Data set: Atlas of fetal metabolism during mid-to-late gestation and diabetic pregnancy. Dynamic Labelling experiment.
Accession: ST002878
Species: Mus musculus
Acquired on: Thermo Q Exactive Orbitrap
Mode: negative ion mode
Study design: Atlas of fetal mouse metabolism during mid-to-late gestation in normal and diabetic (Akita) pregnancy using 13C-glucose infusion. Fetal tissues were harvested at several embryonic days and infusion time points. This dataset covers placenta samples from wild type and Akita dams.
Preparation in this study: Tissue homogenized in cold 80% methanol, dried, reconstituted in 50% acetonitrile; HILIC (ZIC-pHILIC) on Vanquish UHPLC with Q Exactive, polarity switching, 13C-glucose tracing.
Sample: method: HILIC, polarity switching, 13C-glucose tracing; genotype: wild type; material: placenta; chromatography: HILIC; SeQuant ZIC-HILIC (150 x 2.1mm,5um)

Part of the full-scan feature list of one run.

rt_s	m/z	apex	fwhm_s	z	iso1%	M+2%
434	408.043	2.5e4	16	-	-	-
437	999.108	2.0e5	12	-	-	-
437	163.998	1.3e5	19	-	-	-
437	137.023	3.9e4	86	-	-	-
437	329.123	3.5e4	29	-	-	-
437	97.028	2.8e4	45	-	-	-
440	771.061	1.4e5	12	-	-	-
440	646.046	1.4e5	12	-	-	-
440	313.134	9.9e4	19	-	-	-
440	438.148	9.7e4	16	-	-	-
440	254.033	7.7e4	22	-	-	-
440	710.138	4.4e4	12	-	-	-
440	278.033	2.7e4	16	-	-	-
444	108.011	2.1e5	16	-	-	-
444	396.017	2.0e5	12	-	-	-
444	272.999	1.9e5	13	-	-	-
444	378.071	1.6e5	13	-	-	-
444	367.050	1.5e5	16	-	-	-
444	286.977	1.3e5	13	-	-	-
444	253.001	1.1e5	16	-	-	-
444	585.123	9.4e4	9	-	-	-
444	253.056	7.1e4	19	-	-	-
444	112.987	5.0e4	22	-	-	-
444	435.172	4.7e4	31	-	-	-
447	125.034	2.2e5	19	-	-	-
447	187.071	2.1e5	22	-	-	-
447	365.134	1.2e5	16	-	-	-
447	146.058	1.2e5	16	-	-	-
447	460.108	1.1e5	13	-	-	-
447	101.071	1.1e5	19	-	-	-
447	568.154	9.9e4	29	-	-	-
447	319.077	8.9e4	13	-	-	-
447	371.082	8.8e4	13	-	-	-
447	278.042	8.3e4	13	-	-	-
447	234.991	7.7e4	16	-	-	-
447	337.089	6.6e4	25	-	-	-
447	297.972	5.8e4	35	-	-	-
447	107.024	5.5e4	13	-	-	-
447	385.061	4.6e4	13	-	-	-
447	84.008	2.5e4	26	-	-	-
450	245.012	1.9e5	16	-	-	-
450	150.022	1.8e5	19	-	-	-
450	114.018	1.8e5	20	-	-	-
450	356.148	1.8e5	13	-	-	-
450	109.039	1.3e5	19	-	-	-
450	159.029	1.0e5	23	-	-	-
450	399.094	9.9e4	19	-	-	-
450	273.007	6.5e4	16	-	-	-
450	183.017	6.5e4	13	-	-	-
450	173.044	5.8e4	90	-	-	-
450	276.084	4.6e4	16	-	-	-
450	336.093	3.9e4	13	-	-	-
450	296.098	3.9e4	16	-	-	-
450	155.064	3.1e4	13	-	-	-
450	191.055	3.1e4	69	-	-	-
450	82.028	2.9e4	60	-	-	-
450	202.071	2.8e4	16	-	-	-
450	307.066	2.7e4	13	-	-	-
450	395.063	2.6e4	16	-	-	-
450	229.071	2.4e4	73	-	-	-
450	291.199	2.4e4	38	-	-	-
453	382.121	1.4e5	13	-	-	-
453	188.103	1.3e5	16	-	-	-
453	557.142	1.1e5	13	-	-	-
453	145.097	1.0e5	16	-	-	-
453	298.028	1.0e5	19	-	-	-
453	106.040	8.7e4	19	-	-	-
453	256.058	6.3e4	13	-	-	-
453	309.108	5.2e4	25	-	-	-
453	396.113	4.9e4	23	-	-	-
453	454.978	4.0e4	13	-	-	-
457	341.108	1.7e5	16	-	-	-
457	321.129	1.7e5	19	-	-	-
457	333.058	1.7e5	23	-	-	-
457	684.082	1.5e5	16	-	-	-
457	787.115	1.0e5	16	-	-	-
457	538.081	6.9e4	13	-	-	-
457	153.027	6.3e4	13	-	-	-
457	873.188	6.0e4	16	-	-	-
457	259.057	6.0e4	16	-	-	-
457	454.110	5.3e4	16	-	-	-
457	390.019	3.6e4	13	-	-	-
457	395.011	3.1e4	13	-	-	-
457	103.998	2.5e4	96	-	-	-
460	73.568	1.8e5	13	-	-	-
460	562.034	1.5e5	13	-	-	-
460	528.136	1.2e5	13	-	-	-
460	987.200	1.2e5	13	-	-	-
460	655.103	1.1e5	13	-	-	-
460	293.098	9.8e4	29	-	-	-
460	268.013	8.9e4	25	-	-	-
460	542.113	5.4e4	13	-	-	-
460	73.567	5.0e4	16	-	-	-
460	282.038	4.5e4	13	-	-	-
460	413.073	3.0e4	13	-	-	-
460	167.014	2.6e4	16	-	-	-
460	217.033	2.5e4	25	-	-	-
460	155.106	1.9e4	26	-	-	-
460	174.076	1.7e4	19	-	-	-
463	102.055	2.2e5	26	-	-	-
